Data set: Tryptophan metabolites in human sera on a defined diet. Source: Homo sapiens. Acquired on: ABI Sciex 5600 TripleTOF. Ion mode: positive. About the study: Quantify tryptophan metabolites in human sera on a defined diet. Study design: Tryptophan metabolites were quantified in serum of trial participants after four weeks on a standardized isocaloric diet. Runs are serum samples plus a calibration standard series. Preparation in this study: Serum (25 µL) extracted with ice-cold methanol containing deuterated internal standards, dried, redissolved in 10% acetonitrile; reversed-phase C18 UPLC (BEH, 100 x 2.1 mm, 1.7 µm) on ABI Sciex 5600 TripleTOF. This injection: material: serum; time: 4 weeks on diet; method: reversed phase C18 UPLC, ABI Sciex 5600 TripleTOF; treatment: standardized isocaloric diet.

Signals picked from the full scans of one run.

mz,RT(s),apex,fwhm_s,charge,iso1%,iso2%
449.382,980,2.1e2,23,-,-,-
323.187,980,1.5e2,48,-,-,-
331.253,980,1.3e2,18,-,-,-
389.313,980,1.2e2,14,-,-,-
293.246,980,1.1e2,21,-,-,-
417.385,980,1.0e2,21,-,-,-
157.138,980,8.4e1,18,-,-,-
181.106,980,8.1e1,18,-,-,-
304.273,982,9.5e2,7,-,-,-
247.270,982,8.1e2,16,1,15,-
239.265,982,6.7e2,11,1,28,-
409.321,982,4.6e2,23,-,-,-
171.156,982,2.0e2,16,-,-,-
433.343,982,1.6e2,21,-,-,-
311.184,982,1.6e2,64,-,-,-
339.310,982,1.4e2,14,-,-,-
267.153,982,1.2e2,71,-,-,-
193.145,982,1.1e2,21,-,-,-
169.106,982,1.0e2,21,-,-,-
446.385,982,9.5e1,16,-,-,-
313.276,984,8.1e2,9,-,-,-
299.294,984,8.0e2,11,-,-,-
333.317,984,4.9e2,18,-,-,-
227.226,984,2.8e2,16,-,-,-
448.402,984,2.7e2,18,-,-,-
437.337,984,2.5e2,18,-,-,-
305.281,984,2.4e2,30,-,-,-
275.197,984,1.9e2,110,-,-,-
298.346,984,1.8e2,16,-,-,-
421.383,984,1.8e2,25,-,-,-
405.351,984,1.6e2,34,-,-,-
185.173,984,1.5e2,18,-,-,-
339.226,984,1.5e2,41,-,-,-
295.187,984,1.5e2,55,-,-,-
241.244,984,1.2e2,23,-,-,-
321.249,984,1.1e2,14,-,-,-
363.122,984,1.0e2,28,-,-,-
476.448,984,8.3e1,18,-,-,-
124.098,987,6.9e2,85,-,-,-
375.337,987,5.7e2,14,-,-,-
305.194,987,5.4e2,90,-,-,-
473.421,987,3.1e2,14,-,-,-
239.117,987,2.9e2,71,-,-,-
395.380,987,1.7e2,30,-,-,-
365.184,987,1.6e2,30,-,-,-
251.154,987,1.6e2,34,-,-,-
211.135,987,1.1e2,21,-,-,-
445.176,987,1.1e2,9,-,-,-
237.174,987,1.1e2,28,-,-,-
265.136,987,1.1e2,28,-,-,-
419.404,987,1.1e2,12,-,-,-
271.221,987,1.0e2,12,-,-,-
332.156,987,1.0e2,16,-,-,-
355.115,987,9.8e1,25,-,-,-
195.196,987,8.8e1,14,-,-,-
277.172,987,8.3e1,28,-,-,-
186.078,989,4.8e2,48,1,20,-
334.313,989,4.4e2,12,-,-,-
378.310,989,4.1e2,12,-,-,-
183.157,989,3.8e2,11,-,-,-
435.448,989,3.0e2,18,-,-,-
181.142,989,2.3e2,21,-,-,-
255.261,989,1.5e2,28,-,-,-
171.118,989,1.3e2,55,-,-,-
103.965,989,9.1e1,18,-,-,-
385.355,991,4.5e2,34,1,31,-
425.268,991,2.0e2,34,-,-,-
479.395,991,1.7e2,37,-,-,-
387.302,994,6.8e2,23,2,39,-
327.241,994,3.3e2,16,-,-,-
297.277,994,2.5e2,14,-,-,-
358.299,994,2.4e2,18,-,-,-
371.275,994,2.4e2,11,-,-,-
496.403,994,2.1e2,28,-,-,-
477.419,994,1.2e2,14,-,-,-
407.330,994,9.0e1,14,-,-,-
366.282,996,7.3e2,21,2,39,-
250.207,996,6.0e2,94,1,23,-
330.815,996,5.9e2,18,2,36,-
228.222,996,5.5e2,14,-,-,-
264.299,996,5.4e2,18,-,-,-
367.281,996,4.7e2,23,-,-,-
326.346,996,4.4e2,9,-,-,-
400.362,996,4.2e2,23,-,-,-
430.371,996,3.5e2,14,-,-,-
341.137,996,3.3e2,60,-,-,-
431.374,996,3.1e2,14,-,-,-
383.343,996,3.0e2,53,-,-,-
328.273,996,2.8e2,21,2,57,-
365.282,996,2.5e2,16,-,-,-
483.429,996,2.3e2,21,-,-,-
308.285,996,2.3e2,21,-,-,-
395.327,996,2.3e2,37,-,-,-
301.276,996,2.0e2,21,-,-,-
459.337,996,1.8e2,9,-,-,-
350.300,996,1.6e2,25,-,-,-
389.354,996,1.5e2,30,-,-,-
371.331,996,1.5e2,16,-,-,-
339.182,996,1.2e2,21,-,-,-
296.294,996,9.3e1,55,-,-,-
353.238,996,9.2e1,21,-,-,-
453.415,996,9.0e1,16,-,-,-
464.439,996,8.0e1,25,-,-,-
236.264,998,9.3e2,18,1,27,-
243.239,998,7.9e2,11,-,-,-
482.466,998,7.5e2,18,-,-,-
223.195,998,5.5e2,9,-,-,-
311.293,998,4.5e2,18,-,-,-
386.799,998,4.5e2,18,-,-,-
209.177,998,4.2e2,14,-,-,-
123.128,998,4.2e2,9,-,-,-
137.146,998,3.8e2,9,-,-,-
421.405,998,3.5e2,16,-,-,-
109.111,998,3.4e2,14,-,-,-
438.435,998,3.2e2,14,-,-,-
237.211,998,2.7e2,11,-,-,-
151.163,998,2.7e2,14,-,-,-
427.398,998,2.7e2,28,-,-,-
165.145,998,2.5e2,32,-,-,-
195.159,998,2.5e2,14,-,-,-
197.175,998,2.3e2,14,-,-,-
472.512,998,2.3e2,14,-,-,-
315.215,998,2.2e2,18,-,-,-
266.204,998,2.0e2,11,-,-,-
262.283,998,1.4e2,11,-,-,-
367.222,998,1.3e2,18,-,-,-
294.272,998,1.3e2,14,-,-,-
254.278,998,1.2e2,16,-,-,-
265.209,998,8.7e1,21,-,-,-
499.391,1001,8.6e2,9,-,-,-
489.420,1001,8.6e2,39,-,-,-
467.433,1001,7.6e2,14,-,-,-
469.448,1001,7.4e2,14,1,30,-
352.261,1001,6.2e2,14,-,-,-
354.258,1001,4.6e2,7,-,-,-
377.373,1001,4.0e2,11,-,-,-
433.347,1001,3.4e2,16,-,-,-
303.341,1001,3.2e2,21,-,-,-
322.317,1001,3.1e2,14,-,-,-
433.389,1001,2.8e2,21,-,-,-
359.346,1001,2.4e2,21,-,-,-
356.289,1001,2.0e2,14,-,-,-
295.264,1001,1.7e2,28,-,-,-
355.153,1001,1.6e2,48,-,-,-
304.344,1001,1.2e2,14,-,-,-
337.315,1003,1.0e3,34,-,-,-
488.427,1003,1.0e3,14,-,-,-
227.226,1003,7.3e2,11,-,-,-
321.320,1003,6.8e2,28,-,-,-
431.406,1003,4.3e2,90,-,-,-
405.423,1003,4.2e2,21,-,-,-
473.401,1003,3.7e2,21,-,-,-
481.376,1003,3.1e2,25,-,-,-
463.402,1003,2.6e2,48,-,-,-
475.436,1003,2.1e2,14,-,-,-
239.178,1003,1.9e2,14,-,-,-
369.819,1003,1.6e2,11,-,-,-
338.822,1003,1.6e2,14,-,-,-
336.368,1005,8.7e2,14,-,-,-
401.390,1005,3.0e2,21,-,-,-
439.438,1005,2.0e2,16,-,-,-
434.424,1005,1.3e2,14,-,-,-
352.358,1005,9.0e1,21,-,-,-
389.389,1007,5.5e2,11,-,-,-
426.419,1007,5.0e2,11,-,-,-
188.669,1007,2.1e2,28,-,-,-
345.319,1007,1.8e2,32,-,-,-
435.328,1010,1.0e3,12,-,-,-
429.314,1010,4.7e2,9,1,32,-
325.201,1010,1.2e2,57,-,-,-
340.257,1012,5.2e2,9,-,-,-
376.339,1012,2.8e2,12,-,-,-
433.385,1012,1.4e2,39,-,-,-
281.281,1014,1.0e3,28,-,-,-
322.321,1014,6.6e2,11,-,-,-
147.625,1014,5.7e2,7,-,-,-
359.340,1014,5.0e2,18,-,-,-
259.222,1014,4.8e2,14,-,-,-
301.179,1014,3.8e2,46,-,-,-
393.260,1014,3.5e2,41,-,-,-
293.245,1014,3.0e2,16,-,-,-
297.203,1014,2.0e2,60,-,-,-
451.398,1014,1.9e2,12,-,-,-
193.180,1014,1.2e2,46,-,-,-
344.310,1017,6.8e2,16,-,-,-
221.177,1017,5.3e2,9,-,-,-
343.832,1017,5.2e2,34,-,-,-
222.174,1017,3.6e2,16,-,-,-
207.197,1017,2.8e2,18,-,-,-
459.368,1017,2.3e2,34,-,-,-
485.385,1017,2.1e2,16,-,-,-
407.363,1017,1.9e2,25,-,-,-
215.150,1017,1.7e2,34,-,-,-
401.354,1017,1.6e2,34,-,-,-
352.365,1017,1.6e2,16,-,-,-
493.450,1017,1.4e2,39,-,-,-
225.211,1017,1.3e2,37,-,-,-
387.338,1017,1.0e2,34,-,-,-
347.334,1017,8.7e1,18,-,-,-
167.088,1019,4.2e2,18,-,-,-
173.097,1019,3.8e2,11,-,-,-
136.074,1019,2.4e2,23,-,-,-
199.117,1019,2.3e2,32,-,-,-
115.974,1019,2.2e2,9,-,-,-
171.119,1019,2.2e2,9,-,-,-
220.136,1019,1.8e2,51,-,-,-
135.130,1019,1.4e2,14,-,-,-
253.246,1019,1.3e2,21,-,-,-
52.021,1021,5.5e2,18,-,-,-
357.192,1021,5.2e2,62,-,-,-
371.362,1021,5.1e2,44,-,-,-
55.045,1021,4.9e2,18,-,-,-
55.012,1021,3.0e2,67,-,-,-
370.401,1021,2.6e2,71,-,-,-
372.365,1021,2.5e2,30,-,-,-
69.999,1021,2.1e2,28,-,-,-
239.117,1021,2.0e2,18,-,-,-
377.386,1021,1.6e2,16,-,-,-
385.235,1021,1.5e2,28,-,-,-
377.356,1021,1.4e2,18,-,-,-
92.044,1021,1.4e2,23,-,-,-
365.184,1021,1.3e2,18,-,-,-
423.400,1021,1.1e2,14,-,-,-
187.082,1021,1.0e2,30,-,-,-
51.013,1021,9.3e1,23,-,-,-
109.093,1021,7.7e1,23,-,-,-
491.433,1024,7.6e2,41,-,-,-
451.435,1024,4.7e2,23,-,-,-
223.194,1024,4.2e2,14,-,-,-
277.249,1024,3.6e2,11,-,-,-
481.315,1024,3.6e2,11,-,-,-
433.423,1024,2.5e2,14,-,-,-
405.424,1024,2.4e2,18,-,-,-
356.338,1024,2.3e2,25,-,-,-
435.403,1024,2.0e2,21,-,-,-
281.200,1024,1.9e2,14,-,-,-
334.153,1024,1.9e2,23,-,-,-
249.214,1024,1.8e2,14,-,-,-
405.353,1024,1.8e2,18,-,-,-
114.146,1024,1.7e2,21,-,-,-
386.361,1024,1.4e2,23,-,-,-
237.137,1024,1.3e2,23,-,-,-
255.152,1024,1.1e2,14,-,-,-
153.106,1024,9.6e1,14,-,-,-
285.314,1024,7.4e1,14,-,-,-
317.146,1026,4.2e2,21,1,27,-
374.245,1026,3.6e2,14,-,-,-
311.294,1026,2.5e2,11,-,-,-
205.181,1026,1.6e2,14,-,-,-
389.313,1026,1.4e2,18,-,-,-
188.075,1026,1.3e2,28,-,-,-
351.223,1026,1.2e2,18,-,-,-
407.401,1026,1.1e2,14,-,-,-
464.433,1026,1.1e2,16,-,-,-
178.179,1026,8.8e1,18,-,-,-
213.170,1026,8.1e1,16,-,-,-
351.294,1030,6.4e2,14,-,-,-
80.055,1030,5.9e2,85,-,-,-
342.322,1030,5.4e2,32,-,-,-
98.969,1030,4.3e2,23,-,-,-
332.157,1030,4.0e2,21,1,25,-
385.358,1030,3.5e2,44,-,-,-
251.230,1030,2.6e2,34,-,-,-
130.062,1030,2.3e2,37,-,-,-
390.097,1030,2.0e2,14,-,-,-
143.973,1030,1.5e2,87,-,-,-
410.309,1030,1.4e2,18,-,-,-
365.242,1030,1.4e2,18,-,-,-
419.300,1030,1.2e2,12,-,-,-
234.119,1030,1.2e2,18,-,-,-
417.388,1030,9.3e1,21,-,-,-
179.126,1030,8.6e1,21,-,-,-
179.162,1030,7.7e1,23,-,-,-
309.316,1033,8.1e2,18,1,23,-
124.098,1033,7.7e2,23,-,-,-
186.079,1033,7.0e2,9,-,-,-
357.323,1033,6.8e2,14,-,-,-
108.090,1033,6.2e2,25,-,-,-
217.129,1033,5.8e2,39,-,-,-
305.194,1033,5.6e2,25,1,17,-
195.123,1033,4.9e2,25,-,-,-
487.407,1033,4.7e2,9,1,32,-
412.011,1033,4.2e2,14,-,-,-
273.199,1033,4.0e2,11,-,-,-
349.227,1033,3.6e2,39,-,-,-
124.976,1033,3.6e2,9,-,-,-
358.178,1033,3.6e2,21,-,-,-
136.125,1033,3.5e2,30,-,-,-
150.143,1033,3.3e2,28,-,-,-
126.973,1033,3.3e2,21,-,-,-
194.140,1033,3.0e2,14,-,-,-
164.160,1033,2.9e2,9,-,-,-
277.212,1033,2.6e2,14,-,-,-
253.210,1033,2.6e2,14,-,-,-
211.193,1033,2.5e2,14,-,-,-
236.195,1033,2.5e2,64,-,-,-
237.249,1033,2.3e2,21,-,-,-
257.275,1033,2.3e2,11,-,-,-
193.144,1033,2.2e2,14,-,-,-
90.514,1033,2.2e2,23,-,-,-
121.039,1033,2.1e2,21,-,-,-
309.243,1033,1.9e2,18,-,-,-
100.965,1033,1.8e2,23,-,-,-
158.979,1033,1.8e2,21,-,-,-
381.333,1033,1.8e2,16,-,-,-
371.209,1033,1.7e2,7,-,-,-
213.137,1033,1.7e2,16,-,-,-
213.210,1033,1.5e2,14,-,-,-
185.136,1033,1.4e2,11,-,-,-
462.391,1033,1.4e2,32,-,-,-
235.158,1033,1.3e2,14,-,-,-
268.135,1033,1.3e2,21,-,-,-
99.977,1033,1.2e2,23,-,-,-
97.961,1033,1.2e2,23,-,-,-
129.067,1033,1.1e2,16,-,-,-
168.090,1033,1.0e2,16,-,-,-
242.313,1033,9.1e1,16,-,-,-
182.981,1033,8.7e1,23,-,-,-
375.337,1035,8.5e2,9,-,-,-
293.176,1035,4.7e2,23,2,42,-
395.369,1035,3.5e2,44,-,-,-
313.312,1035,2.5e2,21,-,-,-
84.003,1035,1.5e2,23,-,-,-
118.097,1035,1.4e2,30,-,-,-
70.996,1035,1.0e2,23,-,-,-
315.173,1035,9.6e1,16,-,-,-
422.384,1035,8.8e1,25,-,-,-
257.168,1035,7.8e1,18,-,-,-
85.001,1035,6.9e1,18,-,-,-
377.352,1040,3.3e2,16,-,-,-
311.332,1042,4.5e2,28,1,33,-
293.320,1042,3.8e2,25,-,-,-
350.298,1042,2.1e2,34,-,-,-
469.374,1044,9.8e2,14,-,-,-
212.225,1044,8.2e2,16,-,-,-
461.386,1044,6.4e2,16,-,-,-
264.300,1044,4.2e2,12,-,-,-
128.120,1044,3.1e2,16,-,-,-
411.364,1044,3.0e2,7,-,-,-
111.090,1044,2.6e2,14,-,-,-
97.109,1044,1.9e2,14,-,-,-
338.241,1047,5.8e2,16,-,-,-
340.237,1047,2.4e2,12,-,-,-
381.245,1047,1.9e2,18,-,-,-
195.196,1047,1.4e2,16,-,-,-
302.293,1047,1.0e2,14,-,-,-
270.310,1049,9.1e2,16,-,-,-
184.190,1049,8.1e2,14,-,-,-
160.634,1049,7.5e2,46,-,-,-
240.261,1049,6.1e2,16,-,-,-
339.246,1049,2.9e2,14,-,-,-
226.243,1051,9.2e2,16,-,-,-
149.147,1051,7.5e2,18,-,-,-
198.207,1051,5.7e2,16,-,-,-
170.172,1051,5.2e2,16,-,-,-
137.146,1051,4.1e2,16,-,-,-
156.154,1051,3.6e2,16,-,-,-
142.137,1051,3.4e2,14,-,-,-
151.162,1051,3.1e2,16,-,-,-
191.200,1051,2.2e2,16,-,-,-
384.256,1051,1.8e2,16,-,-,-
123.128,1051,1.6e2,53,-,-,-
467.434,1053,1.0e3,14,1,33,-
455.392,1053,7.7e2,14,-,-,-
493.448,1053,6.0e2,28,-,-,-
301.791,1053,5.8e2,16,-,-,-
95.093,1053,5.1e2,11,-,-,-
163.165,1053,4.9e2,18,-,-,-
135.130,1053,4.2e2,14,-,-,-
121.112,1053,3.6e2,14,-,-,-
157.139,1053,3.5e2,9,-,-,-
475.401,1053,3.5e2,25,-,-,-
401.393,1053,3.2e2,21,-,-,-
167.160,1053,2.9e2,9,-,-,-
111.127,1053,2.6e2,21,-,-,-
384.378,1053,2.4e2,25,-,-,-
109.110,1053,2.4e2,23,-,-,-
177.182,1053,2.2e2,25,-,-,-
471.404,1053,2.0e2,14,-,-,-
220.205,1053,1.7e2,37,-,-,-
489.415,1056,8.4e2,16,1,37,-
449.420,1056,4.6e2,25,-,-,-
311.186,1056,3.6e2,14,-,-,-
473.410,1056,2.2e2,18,-,-,-
297.278,1056,1.9e2,32,-,-,-
139.125,1056,1.9e2,14,-,-,-
293.172,1056,1.8e2,11,-,-,-
81.076,1056,1.8e2,32,-,-,-
452.438,1056,1.5e2,46,-,-,-
153.142,1056,1.4e2,34,-,-,-
124.099,1060,7.4e2,14,-,-,-
67.033,1060,7.0e2,18,-,-,-
305.195,1060,6.4e2,16,-,-,-
491.434,1060,5.7e2,41,1,34,-
217.129,1060,5.6e2,14,-,-,-
250.207,1060,5.2e2,16,-,-,-
186.079,1060,4.9e2,14,-,-,-
55.045,1060,3.7e2,21,-,-,-
173.097,1060,3.6e2,18,-,-,-
69.998,1060,2.6e2,21,-,-,-
